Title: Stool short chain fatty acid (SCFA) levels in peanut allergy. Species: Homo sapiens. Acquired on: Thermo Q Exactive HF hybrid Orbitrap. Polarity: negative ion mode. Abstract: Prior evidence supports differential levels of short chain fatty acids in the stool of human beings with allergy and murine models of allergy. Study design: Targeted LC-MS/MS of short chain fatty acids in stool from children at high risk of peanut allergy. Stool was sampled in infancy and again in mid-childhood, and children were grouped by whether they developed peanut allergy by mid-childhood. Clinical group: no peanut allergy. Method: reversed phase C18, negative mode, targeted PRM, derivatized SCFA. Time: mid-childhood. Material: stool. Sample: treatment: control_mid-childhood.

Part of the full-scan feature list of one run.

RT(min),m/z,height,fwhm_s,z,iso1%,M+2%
8.47,247.8897,8.2e3,11,-,-,-
8.48,365.8886,8.8e3,5,-,-,-
8.48,327.9736,7.6e3,30,-,-,-
8.48,310.1599,1.1e4,3,-,-,-
8.48,248.8868,6.8e3,12,-,-,-
8.48,319.8888,6.5e3,3,-,-,-
8.49,168.9479,6.4e3,15,-,-,-
8.49,314.9237,9.0e3,36,-,-,-
8.50,237.9556,7.1e3,6,-,-,-
8.50,307.1409,2.7e4,3,-,-,-
8.50,174.9147,1.2e4,3,-,-,-
8.50,271.1549,9.4e3,7,-,-,-
8.50,373.1687,7.0e3,12,-,-,-
8.50,370.1365,6.5e3,2,-,-,-
8.51,429.8592,1.3e4,62,-,-,-
8.51,274.9600,9.4e3,15,-,-,-
8.51,424.9113,6.8e3,4,-,-,-
8.51,244.9392,6.5e3,10,-,-,-
8.51,294.1094,1.2e4,3,-,-,-
8.51,295.8814,7.0e3,12,-,-,-
8.51,185.0422,6.6e3,8,-,-,-
8.52,255.1235,2.0e4,13,-,-,-
8.52,331.1548,1.4e4,8,-,-,-
8.52,307.9223,6.6e3,4,-,-,-
8.53,252.1146,8.8e3,2,-,-,-
8.53,298.1198,7.6e3,6,-,-,-
8.53,366.9303,7.5e3,8,-,-,-
8.53,358.8606,1.3e4,60,-,-,-
8.53,313.1440,9.0e3,2,-,-,-
8.53,219.8448,7.2e3,2,-,-,-
8.54,197.9223,7.8e3,8,-,-,-
8.54,309.8698,7.1e3,26,-,-,-
8.54,213.0146,6.4e3,4,-,-,-
8.55,252.9963,1.4e4,59,-,-,-
8.55,160.8409,9.7e3,43,-,-,-
8.56,362.9023,9.0e3,21,-,-,-
8.56,295.0796,8.9e3,9,-,-,-
8.56,154.9950,7.9e3,24,-,-,-
8.57,297.1163,2.3e4,8,-,-,-
8.57,299.0955,1.3e4,5,-,-,-
8.57,247.8897,7.9e3,19,-,-,-
8.57,181.9310,7.7e3,26,-,-,-
8.57,265.9103,7.4e3,20,-,-,-
8.57,366.1435,6.7e3,12,-,-,-
8.57,426.8479,6.9e3,10,-,-,-
8.59,271.1549,9.4e3,11,-,-,-
8.59,321.9035,1.3e4,50,-,-,-
8.59,231.0869,6.8e3,38,-,-,-
8.59,233.9465,6.8e3,28,-,-,-
8.59,169.0496,6.5e3,8,-,-,-
8.59,198.9218,7.8e3,14,-,-,-
8.59,377.8667,6.8e3,21,-,-,-
8.59,187.0603,6.7e3,10,-,-,-
8.60,180.9296,1.0e4,28,-,-,-
8.60,371.1168,9.2e3,5,-,-,-
8.60,452.1463,7.1e3,2,-,-,-
8.61,447.2210,1.9e4,14,-,-,-
8.61,261.8506,1.8e4,46,-,-,-
8.61,174.9139,1.7e4,5,-,-,-
8.61,169.8327,8.2e3,35,-,-,-
8.61,263.8891,8.1e3,41,-,-,-
8.61,290.0393,1.1e4,2,-,-,-
8.61,369.8607,7.3e3,3,-,-,-
8.61,369.1375,7.3e3,12,-,-,-
8.61,274.8854,7.0e3,3,-,-,-
8.62,229.8737,1.3e4,61,-,-,-
8.62,286.9080,7.9e3,59,-,-,-
8.62,185.0422,7.0e3,13,-,-,-
8.62,366.9305,6.5e3,9,-,-,-
8.62,237.8971,6.6e3,22,-,-,-
8.63,162.0186,8.7e3,2,-,-,-
8.63,228.0953,7.7e3,36,-,-,-
8.63,170.8322,6.6e3,2,-,-,-
8.63,215.0092,2.2e4,1,-,-,-
8.63,380.2369,2.1e4,12,-,-,-
8.64,299.1319,7.7e3,4,-,-,-
8.64,348.1334,8.3e3,2,-,-,-
8.64,203.0555,7.6e3,12,-,-,-
8.65,373.1553,2.8e4,3,-,-,-
8.65,346.1364,1.9e4,3,-,-,-
8.65,450.1014,1.3e4,4,-,-,-
8.65,360.8576,9.4e3,60,-,-,-
8.65,247.0739,1.7e4,15,-,-,-
8.65,378.1473,8.2e3,2,-,-,-
8.65,397.1300,7.9e3,6,-,-,-
8.65,201.0760,7.4e3,33,-,-,-
8.65,461.1591,6.5e3,8,-,-,-
8.66,373.0899,2.0e4,2,-,-,-
8.66,352.9118,6.9e3,4,-,-,-
8.66,337.0436,6.4e3,4,-,-,-
8.66,423.0825,1.2e4,3,-,-,-
8.66,259.9090,8.0e3,6,-,-,-
8.66,163.9403,6.8e3,4,-,-,-
8.67,294.9848,1.0e4,60,-,-,-
8.67,217.0500,6.6e3,2,-,-,-
8.67,318.9519,7.1e3,11,-,-,-
8.67,343.1387,6.5e3,6,-,-,-
8.68,167.1067,2.3e4,15,-,-,-
8.68,269.0560,1.2e4,15,-,-,-
8.68,414.1241,7.6e3,2,-,-,-
